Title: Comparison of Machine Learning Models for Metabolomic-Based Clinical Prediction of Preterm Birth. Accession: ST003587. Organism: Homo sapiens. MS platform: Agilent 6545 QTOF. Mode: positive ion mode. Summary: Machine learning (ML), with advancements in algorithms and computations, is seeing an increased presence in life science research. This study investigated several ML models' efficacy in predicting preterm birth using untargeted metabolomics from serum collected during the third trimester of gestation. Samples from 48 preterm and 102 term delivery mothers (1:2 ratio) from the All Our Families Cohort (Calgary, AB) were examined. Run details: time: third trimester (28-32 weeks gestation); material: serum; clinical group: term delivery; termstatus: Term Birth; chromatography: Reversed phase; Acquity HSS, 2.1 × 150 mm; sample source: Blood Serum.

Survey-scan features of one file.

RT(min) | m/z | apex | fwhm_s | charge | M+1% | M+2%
10.49 | 476.320 | 7.2e2 | 4 | - | - | -
10.49 | 713.442 | 6.5e2 | 4 | - | - | -
10.49 | 504.349 | 4.7e2 | 3 | - | - | -
10.49 | 524.360 | 4.3e2 | 6 | - | - | -
10.49 | 480.343 | 3.1e2 | 4 | - | - | -
10.50 | 322.237 | 6.6e2 | 4 | - | - | -
10.50 | 459.294 | 6.0e2 | 4 | - | - | -
10.50 | 497.819 | 5.9e2 | 12 | - | - | -
10.50 | 249.125 | 4.7e2 | 2 | - | - | -
10.50 | 89.008 | 3.2e2 | 9 | - | - | -
10.51 | 482.359 | 5.3e2 | 9 | - | - | -
10.51 | 223.988 | 2.9e2 | 6 | - | - | -
10.52 | 669.416 | 1.0e3 | 4 | 1 | 38 | -
10.52 | 547.380 | 3.4e2 | 6 | - | - | -
10.52 | 311.146 | 3.3e2 | 14 | - | - | -
10.52 | 664.461 | 3.7e2 | 3 | - | - | -
10.53 | 620.435 | 5.3e2 | 3 | - | - | -
10.53 | 494.841 | 5.2e2 | 14 | - | - | -
10.53 | 182.962 | 3.0e2 | 5 | - | - | -
10.54 | 298.346 | 4.1e2 | 33 | - | - | -
10.55 | 614.391 | 3.8e2 | 10 | - | - | -
10.55 | 497.318 | 9.4e2 | 12 | - | - | -
10.55 | 414.327 | 2.6e2 | 6 | - | - | -
10.56 | 90.976 | 3.5e2 | 21 | - | - | -
10.56 | 223.988 | 2.8e2 | 2 | - | - | -
10.57 | 576.410 | 6.6e2 | 3 | - | - | -
10.57 | 224.164 | 3.5e2 | 4 | - | - | -
10.58 | 538.343 | 4.8e2 | 4 | - | - | -
10.59 | 397.197 | 6.4e2 | 5 | - | - | -
10.59 | 124.964 | 6.3e2 | 172 | - | - | -
10.59 | 532.383 | 5.0e2 | 4 | - | - | -
10.59 | 737.500 | 5.3e2 | 10 | - | - | -
10.59 | 592.378 | 4.5e2 | 13 | - | - | -
10.60 | 140.952 | 4.7e2 | 55 | - | - | -
10.61 | 92.503 | 3.8e2 | 14 | - | - | -
10.62 | 592.881 | 3.6e2 | 5 | - | - | -
10.62 | 361.234 | 4.5e2 | 4 | - | - | -
10.63 | 405.260 | 8.4e2 | 4 | - | - | -
10.63 | 475.305 | 7.9e2 | 13 | - | - | -
10.63 | 472.827 | 4.7e2 | 14 | - | - | -
10.63 | 78.999 | 3.5e2 | 4 | - | - | -
10.64 | 236.164 | 6.0e2 | 3 | - | - | -
10.64 | 92.006 | 3.1e2 | 10 | - | - | -
10.65 | 262.143 | 7.2e2 | 4 | - | - | -
10.65 | 399.199 | 3.2e2 | 3 | - | - | -
10.66 | 299.161 | 3.2e2 | 2 | - | - | -
10.66 | 161.096 | 2.9e2 | 1 | - | - | -
10.66 | 473.329 | 2.7e2 | 3 | - | - | -
10.66 | 199.094 | 8.7e2 | 4 | - | - | -
10.66 | 399.249 | 5.8e2 | 3 | - | - | -
10.66 | 139.987 | 3.9e2 | 4 | - | - | -
10.67 | 311.146 | 3.1e2 | 9 | - | - | -
10.68 | 475.807 | 4.7e2 | 13 | - | - | -
10.68 | 464.312 | 4.1e2 | 5 | - | - | -
10.68 | 223.988 | 3.7e2 | 5 | - | - | -
10.69 | 283.225 | 4.1e2 | 7 | - | - | -
10.69 | 570.866 | 3.7e2 | 11 | - | - | -
10.70 | 201.977 | 2.8e2 | 3 | - | - | -
10.71 | 319.223 | 3.9e2 | 10 | - | - | -
10.72 | 371.276 | 7.3e2 | 11 | - | - | -
10.72 | 450.814 | 3.8e2 | 10 | - | - | -
10.72 | 99.969 | 3.4e2 | 8 | - | - | -
10.72 | 141.958 | 2.5e2 | 3 | - | - | -
10.73 | 693.474 | 4.5e2 | 8 | - | - | -
10.73 | 567.888 | 3.4e2 | 6 | - | - | -
10.74 | 89.008 | 3.2e2 | 5 | - | - | -
10.74 | 130.159 | 3.1e2 | 10 | - | - | -
10.74 | 90.976 | 3.1e2 | 6 | - | - | -
10.74 | 182.962 | 2.6e2 | 3 | - | - | -
10.75 | 570.365 | 5.2e2 | 14 | - | - | -
10.75 | 180.138 | 3.3e2 | 3 | - | - | -
10.75 | 224.164 | 2.9e2 | 7 | - | - | -
10.76 | 453.292 | 8.2e2 | 12 | - | - | -
10.76 | 397.197 | 5.9e2 | 5 | - | - | -
10.76 | 128.951 | 3.0e2 | 6 | - | - | -
10.77 | 327.250 | 6.8e2 | 12 | - | - | -
10.77 | 453.793 | 3.9e2 | 10 | - | - | -
10.77 | 201.976 | 3.2e2 | 8 | - | - | -
10.78 | 186.957 | 2.7e2 | 2 | - | - | -
10.78 | 126.964 | 2.5e2 | 4 | - | - | -
10.79 | 223.988 | 2.8e2 | 6 | - | - | -
10.80 | 139.987 | 3.0e2 | 6 | - | - | -
10.80 | 414.326 | 2.9e2 | 3 | - | - | -
10.81 | 367.187 | 1.1e3 | 6 | 1 | 24 | -
10.81 | 548.353 | 6.6e2 | 11 | - | - | -
10.81 | 186.956 | 2.7e2 | 3 | - | - | -
10.82 | 92.006 | 2.9e2 | 2 | - | - | -
10.83 | 100.957 | 4.3e2 | 57 | - | - | -
10.83 | 545.874 | 3.7e2 | 6 | - | - | -
10.83 | 133.930 | 2.8e2 | 5 | - | - | -
10.84 | 410.201 | 7.7e2 | 3 | - | - | -
10.84 | 548.854 | 4.0e2 | 8 | - | - | -
10.85 | 225.912 | 2.7e2 | 2 | - | - | -
10.86 | 107.966 | 4.2e2 | 71 | - | - | -
10.87 | 431.780 | 2.9e2 | 3 | - | - | -
10.88 | 292.232 | 4.8e2 | 6 | - | - | -
10.88 | 92.006 | 2.7e2 | 4 | - | - | -
10.89 | 402.263 | 4.0e2 | 3 | - | - | -
10.89 | 223.988 | 3.2e2 | 10 | - | - | -
10.90 | 431.279 | 5.3e2 | 13 | - | - | -
10.90 | 649.448 | 2.9e2 | 6 | - | - | -
10.91 | 495.293 | 4.3e2 | 3 | - | - | -
10.91 | 314.304 | 3.3e2 | 2 | - | - | -
10.92 | 438.287 | 5.0e2 | 13 | - | - | -
10.92 | 92.503 | 4.6e2 | 29 | - | - | -
10.92 | 239.132 | 3.5e2 | 3 | - | - | -
10.92 | 349.177 | 3.4e2 | 3 | - | - | -
10.92 | 341.153 | 3.3e2 | 3 | - | - | -
10.92 | 339.157 | 5.9e2 | 4 | - | - | -
10.92 | 140.068 | 3.6e2 | 5 | - | - | -
10.93 | 280.158 | 3.5e2 | 2 | - | - | -
10.93 | 324.216 | 8.9e2 | 3 | - | - | -
10.93 | 279.158 | 8.2e2 | 4 | - | - | -
10.94 | 99.969 | 3.0e2 | 4 | - | - | -
10.94 | 526.840 | 3.8e2 | 9 | - | - | -
10.94 | 523.861 | 3.5e2 | 8 | - | - | -
10.95 | 149.023 | 8.4e2 | 4 | - | - | -
10.95 | 89.008 | 2.5e2 | 3 | - | - | -
10.96 | 410.201 | 7.5e2 | 6 | - | - | -
10.96 | 411.092 | 6.3e2 | 3 | - | - | -
10.96 | 182.961 | 3.1e2 | 8 | - | - | -
10.97 | 101.071 | 3.8e2 | 6 | - | - | -
10.97 | 546.486 | 3.7e2 | 5 | - | - | -
10.97 | 414.327 | 3.1e2 | 3 | - | - | -
10.97 | 140.951 | 2.8e2 | 8 | - | - | -
10.98 | 92.006 | 3.3e2 | 6 | - | - | -
10.98 | 621.399 | 3.2e2 | 6 | - | - | -
10.98 | 298.346 | 2.4e2 | 2 | - | - | -
10.99 | 365.135 | 3.0e2 | 3 | - | - | -
11.00 | 526.339 | 6.1e2 | 12 | - | - | -
11.00 | 130.159 | 3.7e2 | 3 | - | - | -
11.00 | 254.247 | 3.4e2 | 7 | - | - | -
11.01 | 180.138 | 2.9e2 | 4 | - | - | -
11.02 | 354.263 | 3.6e2 | 2 | - | - | -
11.03 | 332.191 | 7.4e2 | 4 | - | - | -
11.03 | 61.008 | 4.2e2 | 14 | - | - | -
11.06 | 101.071 | 4.5e2 | 26 | - | - | -
11.06 | 501.848 | 3.7e2 | 10 | - | - | -
11.07 | 504.326 | 6.8e2 | 9 | - | - | -
11.09 | 139.987 | 3.7e2 | 11 | - | - | -
11.09 | 504.827 | 3.2e2 | 9 | - | - | -
11.10 | 319.223 | 2.8e2 | 5 | - | - | -
11.10 | 126.965 | 3.0e2 | 11 | - | - | -
11.11 | 340.393 | 6.0e2 | 26 | - | - | -
11.11 | 327.249 | 5.7e2 | 12 | - | - | -
11.11 | 284.227 | 4.1e2 | 5 | - | - | -
11.12 | 90.976 | 3.5e2 | 2 | - | - | -
11.13 | 89.507 | 3.0e2 | 3 | - | - | -
11.13 | 599.387 | 3.0e2 | 8 | - | - | -
11.14 | 100.957 | 4.6e2 | 48 | - | - | -
11.15 | 92.006 | 2.9e2 | 2 | - | - | -
11.17 | 392.191 | 2.7e2 | 2 | - | - | -
11.18 | 683.432 | 3.2e2 | 3 | - | - | -
11.20 | 201.976 | 3.7e2 | 61 | - | - | -
11.21 | 639.405 | 3.7e2 | 3 | - | - | -
11.21 | 577.373 | 3.6e2 | 9 | - | - | -
11.21 | 484.471 | 3.2e2 | 3 | - | - | -
11.21 | 482.318 | 7.9e2 | 7 | - | - | -
11.22 | 479.835 | 3.5e2 | 3 | - | - | -
11.22 | 139.987 | 2.9e2 | 8 | - | - | -
11.23 | 130.159 | 3.3e2 | 5 | - | - | -
11.24 | 311.146 | 3.2e2 | 9 | - | - | -
11.25 | 595.380 | 4.3e2 | 5 | - | - | -
11.25 | 366.207 | 3.1e2 | 1 | - | - | -
11.25 | 90.976 | 2.9e2 | 8 | - | - | -
11.25 | 78.999 | 2.8e2 | 2 | - | - | -
11.25 | 224.164 | 3.9e2 | 37 | - | - | -
11.25 | 223.988 | 3.1e2 | 20 | - | - | -
11.28 | 81.521 | 3.6e2 | 12 | - | - | -
11.28 | 307.187 | 3.3e2 | 3 | - | - | -
11.29 | 551.354 | 5.6e2 | 6 | - | - | -
11.30 | 507.328 | 7.3e2 | 5 | - | - | -
11.30 | 211.112 | 5.7e2 | 3 | - | - | -
11.30 | 180.138 | 3.6e2 | 9 | - | - | -
11.30 | 460.268 | 3.1e2 | 4 | - | - | -
11.31 | 441.183 | 2.9e2 | 1 | - | - | -
11.31 | 203.931 | 2.3e2 | 3 | - | - | -
11.31 | 439.188 | 8.2e2 | 4 | - | - | -
11.31 | 385.168 | 5.0e2 | 3 | - | - | -
11.32 | 419.276 | 5.3e2 | 6 | - | - | -
11.33 | 463.302 | 6.4e2 | 6 | - | - | -
11.35 | 375.250 | 4.7e2 | 7 | - | - | -
11.35 | 384.251 | 3.1e2 | 3 | - | - | -
11.35 | 460.300 | 4.3e2 | 8 | - | - | -
11.35 | 414.326 | 3.4e2 | 8 | - | - | -
11.36 | 130.160 | 3.2e2 | 4 | - | - | -
11.36 | 392.191 | 3.0e2 | 3 | - | - | -
11.37 | 555.360 | 3.8e2 | 7 | - | - | -
11.37 | 321.239 | 2.9e2 | 2 | - | - | -
11.40 | 140.995 | 2.9e2 | 4 | - | - | -
11.41 | 467.307 | 4.8e2 | 12 | - | - | -
11.42 | 133.930 | 3.9e2 | 51 | - | - | -
11.43 | 247.166 | 3.3e2 | 6 | - | - | -
11.44 | 467.809 | 3.2e2 | 6 | - | - | -
11.45 | 61.008 | 2.5e2 | 4 | - | - | -
11.46 | 414.327 | 3.3e2 | 8 | - | - | -
11.46 | 139.987 | 3.8e2 | 17 | - | - | -
11.47 | 327.228 | 7.6e2 | 4 | - | - | -
11.47 | 142.976 | 4.3e2 | 7 | - | - | -
11.47 | 723.427 | 4.3e2 | 2 | - | - | -
11.48 | 182.961 | 3.0e2 | 3 | - | - | -
11.48 | 250.178 | 2.7e2 | 2 | - | - | -
11.48 | 174.956 | 2.4e2 | 2 | - | - | -
11.49 | 321.239 | 3.5e2 | 3 | - | - | -
11.49 | 254.247 | 2.8e2 | 5 | - | - | -
11.49 | 145.985 | 2.4e2 | 3 | - | - | -
11.51 | 325.213 | 4.4e2 | 4 | - | - | -
11.51 | 303.231 | 3.2e2 | 4 | - | - | -
11.51 | 533.346 | 2.7e2 | 6 | - | - | -
11.52 | 311.146 | 3.2e2 | 24 | - | - | -
11.53 | 92.503 | 4.1e2 | 26 | - | - | -
11.56 | 250.178 | 2.3e2 | 3 | - | - | -
11.57 | 369.427 | 1.1e3 | 26 | - | - | -
11.59 | 327.228 | 3.2e2 | 6 | - | - | -
11.59 | 145.955 | 2.3e2 | 2 | - | - | -
11.60 | 99.969 | 3.8e2 | 22 | - | - | -
11.60 | 223.989 | 2.5e2 | 3 | - | - | -
11.61 | 140.995 | 2.9e2 | 3 | - | - | -
11.62 | 101.071 | 4.0e2 | 32 | - | - | -
11.62 | 460.269 | 2.5e2 | 4 | - | - | -
11.63 | 203.931 | 3.1e2 | 15 | - | - | -
11.63 | 100.076 | 2.6e2 | 3 | - | - | -
11.65 | 107.966 | 4.0e2 | 26 | - | - | -
11.68 | 164.901 | 2.7e2 | 3 | - | - | -
11.69 | 92.006 | 3.1e2 | 2 | - | - | -
11.70 | 139.987 | 3.7e2 | 7 | - | - | -
11.73 | 92.503 | 3.7e2 | 15 | - | - | -
11.74 | 429.318 | 3.1e2 | 4 | - | - | -
11.75 | 341.265 | 8.4e2 | 5 | - | - | -
11.75 | 385.292 | 4.1e2 | 5 | - | - | -
11.75 | 414.327 | 3.3e2 | 11 | - | - | -
11.77 | 90.976 | 3.0e2 | 6 | - | - | -
11.78 | 311.146 | 3.1e2 | 10 | - | - | -
11.79 | 247.166 | 3.7e2 | 23 | - | - | -
11.82 | 223.988 | 3.2e2 | 3 | - | - | -
11.83 | 139.987 | 2.7e2 | 6 | - | - | -
11.88 | 496.328 | 4.5e2 | 10 | - | - | -
11.89 | 90.976 | 3.6e2 | 4 | - | - | -
11.91 | 335.151 | 6.4e2 | 5 | - | - | -
11.92 | 145.985 | 3.5e2 | 44 | - | - | -
11.93 | 140.069 | 3.5e2 | 3 | - | - | -
11.93 | 133.930 | 2.9e2 | 5 | - | - | -
11.93 | 92.503 | 3.2e2 | 5 | - | - | -
11.94 | 119.126 | 2.8e2 | 3 | - | - | -
11.95 | 566.621 | 5.1e2 | 18 | - | - | -
11.98 | 100.957 | 3.1e2 | 6 | - | - | -
12.00 | 378.357 | 3.4e2 | 7 | - | - | -
12.01 | 312.259 | 3.4e2 | 6 | - | - | -
12.02 | 355.281 | 9.9e2 | 20 | - | - | -
12.03 | 460.362 | 8.1e2 | 4 | - | - | -
12.03 | 489.354 | 5.5e2 | 4 | - | - | -
12.03 | 294.939 | 3.5e2 | 1 | - | - | -
12.03 | 140.068 | 7.8e2 | 5 | - | - | -
12.03 | 509.380 | 4.7e2 | 3 | - | - | -
12.03 | 327.228 | 3.8e2 | 4 | - | - | -
12.03 | 133.930 | 3.4e2 | 4 | - | - | -
12.03 | 266.172 | 3.3e2 | 3 | - | - | -
12.04 | 326.162 | 5.7e2 | 4 | - | - | -
12.04 | 250.178 | 4.9e2 | 8 | - | - | -
12.04 | 273.180 | 4.6e2 | 3 | - | - | -
12.04 | 432.331 | 3.7e2 | 1 | - | - | -
12.04 | 394.149 | 3.3e2 | 2 | - | - | -
12.04 | 421.109 | 3.8e2 | 3 | - | - | -
12.04 | 487.338 | 3.1e2 | 3 | - | - | -
12.04 | 323.146 | 2.7e2 | 4 | - | - | -
12.04 | 475.338 | 2.7e2 | 2 | - | - | -
12.05 | 285.134 | 3.4e2 | 3 | - | - | -
12.05 | 341.159 | 2.5e2 | 3 | - | - | -
12.06 | 485.112 | 7.6e2 | 3 | 1 | 48 | -
12.06 | 381.187 | 2.7e2 | 3 | - | - | -
12.06 | 492.549 | 2.9e2 | 4 | - | - | -
12.09 | 282.278 | 3.8e2 | 3 | - | - | -
12.10 | 101.071 | 3.9e2 | 8 | - | - | -
12.12 | 365.135 | 4.3e2 | 7 | - | - | -
12.14 | 536.575 | 3.3e2 | 8 | - | - | -
12.16 | 124.087 | 1.1e3 | 28 | - | - | -
12.18 | 130.159 | 5.5e2 | 60 | - | - | -
12.19 | 92.503 | 3.6e2 | 12 | - | - | -
12.20 | 329.247 | 7.4e2 | 4 | - | - | -
12.20 | 373.210 | 6.4e2 | 4 | - | - | -
12.20 | 274.274 | 6.9e2 | 27 | - | - | -
12.20 | 240.232 | 2.8e2 | 3 | - | - | -
12.21 | 460.268 | 7.1e2 | 9 | - | - | -
12.21 | 441.203 | 4.9e2 | 4 | - | - | -
12.21 | 333.276 | 3.4e2 | 4 | - | - | -
12.22 | 164.902 | 3.3e2 | 10 | - | - | -
12.22 | 90.976 | 3.2e2 | 5 | - | - | -
12.23 | 140.068 | 3.4e2 | 4 | - | - | -
12.24 | 314.269 | 8.9e2 | 4 | - | - | -
12.24 | 162.905 | 7.0e2 | 91 | - | - | -
12.24 | 311.150 | 1.1e3 | 4 | - | - | -
12.24 | 450.320 | 3.6e2 | 4 | - | - | -
12.24 | 427.244 | 3.4e2 | 5 | - | - | -
12.24 | 119.126 | 2.8e2 | 2 | - | - | -
12.25 | 111.020 | 6.6e2 | 25 | - | - | -
12.25 | 313.147 | 3.5e2 | 2 | - | - | -
12.25 | 133.930 | 3.0e2 | 4 | - | - | -
12.25 | 205.927 | 2.8e2 | 4 | - | - | -
12.26 | 610.575 | 6.0e2 | 6 | - | - | -
12.26 | 240.232 | 3.9e2 | 2 | - | - | -
12.26 | 379.137 | 3.7e2 | 2 | - | - | -
12.26 | 282.278 | 2.8e2 | 3 | - | - | -
12.27 | 430.913 | 2.9e2 | 3 | - | - | -
12.27 | 294.939 | 2.9e2 | 5 | - | - | -
12.29 | 101.071 | 3.7e2 | 6 | - | - | -
12.30 | 105.953 | 8.9e2 | 60 | - | - | -
12.30 | 226.218 | 2.5e2 | 3 | - | - | -
12.30 | 245.880 | 2.7e2 | 3 | - | - | -
12.31 | 133.930 | 3.2e2 | 2 | - | - | -
12.31 | 117.959 | 3.0e2 | 3 | - | - | -
12.31 | 520.580 | 5.8e2 | 10 | - | - | -
12.32 | 85.941 | 5.0e2 | 17 | - | - | -
12.33 | 157.083 | 2.8e2 | 3 | - | - | -
12.33 | 141.983 | 4.0e2 | 14 | - | - | -
12.34 | 115.964 | 6.7e2 | 20 | - | - | -
12.34 | 224.164 | 5.4e2 | 98 | - | - | -
12.35 | 429.154 | 6.5e2 | 4 | - | - | -
12.35 | 417.198 | 3.4e2 | 2 | - | - | -
12.35 | 140.068 | 3.4e2 | 4 | - | - | -
12.35 | 133.930 | 2.5e2 | 2 | - | - | -
12.36 | 100.112 | 1.0e3 | 156 | - | - | -
12.36 | 349.211 | 7.6e2 | 3 | - | - | -
12.36 | 365.159 | 6.4e2 | 3 | - | - | -
12.36 | 355.281 | 4.0e2 | 6 | - | - | -
12.36 | 188.978 | 2.9e2 | 8 | - | - | -
12.36 | 305.247 | 1.0e3 | 4 | - | - | -
12.36 | 508.580 | 5.7e2 | 8 | - | - | -
12.37 | 164.902 | 4.4e2 | 19 | - | - | -
12.37 | 254.247 | 4.2e2 | 40 | - | - | -
12.37 | 383.201 | 4.0e2 | 4 | - | - | -
12.38 | 203.931 | 4.4e2 | 168 | - | - | -
12.38 | 240.232 | 2.8e2 | 6 | - | - | -
12.39 | 381.203 | 5.9e2 | 6 | - | - | -
12.40 | 216.923 | 3.0e2 | 2 | - | - | -
12.40 | 184.888 | 2.6e2 | 3 | - | - | -
12.40 | 142.991 | 4.2e2 | 12 | - | - | -
12.41 | 576.331 | 5.0e2 | 3 | - | - | -
12.41 | 286.906 | 2.5e2 | 2 | - | - | -
12.41 | 114.956 | 5.8e2 | 13 | - | - | -
12.41 | 101.071 | 3.9e2 | 5 | - | - | -
12.41 | 128.962 | 3.2e2 | 5 | - | - | -
12.41 | 133.930 | 3.0e2 | 2 | - | - | -
12.42 | 134.118 | 1.1e3 | 145 | - | - | -
12.42 | 126.967 | 7.8e2 | 15 | - | - | -
12.42 | 101.964 | 5.4e2 | 16 | - | - | -
12.42 | 282.278 | 3.9e2 | 8 | - | - | -
12.42 | 145.955 | 1.1e3 | 16 | - | - | -
12.43 | 140.995 | 1.1e3 | 15 | - | - | -
12.43 | 245.879 | 2.9e2 | 3 | - | - | -
12.43 | 116.951 | 2.8e2 | 2 | - | - | -
12.43 | 84.946 | 4.2e2 | 11 | - | - | -
12.44 | 284.910 | 7.3e2 | 4 | - | - | -
12.44 | 139.987 | 1.1e3 | 15 | - | - | -
12.45 | 205.928 | 4.2e2 | 8 | - | - | -
12.46 | 568.565 | 6.9e2 | 9 | 1 | 45 | -
12.46 | 184.888 | 3.0e2 | 2 | - | - | -
12.47 | 659.286 | 9.8e2 | 3 | 1 | 40 | -
12.47 | 341.159 | 6.9e2 | 6 | - | - | -
12.47 | 376.317 | 4.6e2 | 4 | - | - | -
12.48 | 559.394 | 3.0e2 | 3 | - | - | -
12.48 | 353.266 | 3.8e2 | 2 | - | - | -
12.48 | 513.354 | 3.4e2 | 2 | - | - | -
12.48 | 427.244 | 3.4e2 | 2 | - | - | -
12.49 | 140.069 | 9.5e2 | 4 | - | - | -
12.49 | 535.396 | 8.4e2 | 3 | - | - | -
12.49 | 90.976 | 6.9e2 | 5 | - | - | -
12.49 | 463.339 | 6.1e2 | 5 | - | - | -
12.49 | 407.150 | 4.8e2 | 5 | - | - | -
12.49 | 325.210 | 3.3e2 | 4 | - | - | -
12.49 | 340.165 | 8.5e2 | 5 | - | - | -
12.49 | 281.247 | 4.8e2 | 3 | - | - | -
12.49 | 266.173 | 4.7e2 | 4 | - | - | -
12.50 | 561.412 | 3.5e2 | 2 | - | - | -
12.50 | 531.363 | 3.2e2 | 2 | - | - | -
12.51 | 509.380 | 8.2e2 | 3 | - | - | -
12.51 | 489.354 | 4.9e2 | 6 | - | - | -
12.51 | 311.146 | 3.9e2 | 11 | - | - | -
12.51 | 395.126 | 2.5e2 | 2 | - | - | -
12.51 | 243.941 | 3.4e2 | 7 | - | - | -
12.53 | 638.607 | 9.0e2 | 7 | 1 | 43 | -
12.54 | 145.985 | 3.2e2 | 3 | - | - | -
12.55 | 487.338 | 4.1e2 | 6 | - | - | -
12.56 | 142.991 | 4.5e2 | 11 | - | - | -
12.56 | 101.964 | 4.3e2 | 17 | - | - | -
12.56 | 708.509 | 2.6e2 | 3 | - | - | -
12.57 | 100.957 | 1.1e3 | 14 | - | - | -
12.57 | 185.989 | 3.3e2 | 2 | - | - | -
12.58 | 84.946 | 3.9e2 | 2 | - | - | -
12.59 | 114.956 | 6.5e2 | 7 | - | - | -
12.60 | 141.983 | 3.8e2 | 12 | - | - | -
12.62 | 548.611 | 4.9e2 | 14 | - | - | -
12.62 | 243.884 | 7.9e2 | 23 | - | - | -
12.63 | 350.212 | 9.6e2 | 3 | 1 | 28 | -
12.63 | 85.941 | 5.9e2 | 16 | - | - | -
12.63 | 535.395 | 2.9e2 | 3 | - | - | -
12.64 | 284.910 | 6.7e2 | 24 | - | - | -
12.64 | 101.071 | 3.7e2 | 19 | - | - | -
12.64 | 84.946 | 3.3e2 | 4 | - | - | -
12.65 | 369.428 | 2.4e2 | 2 | - | - | -
12.67 | 245.880 | 3.4e2 | 13 | - | - | -
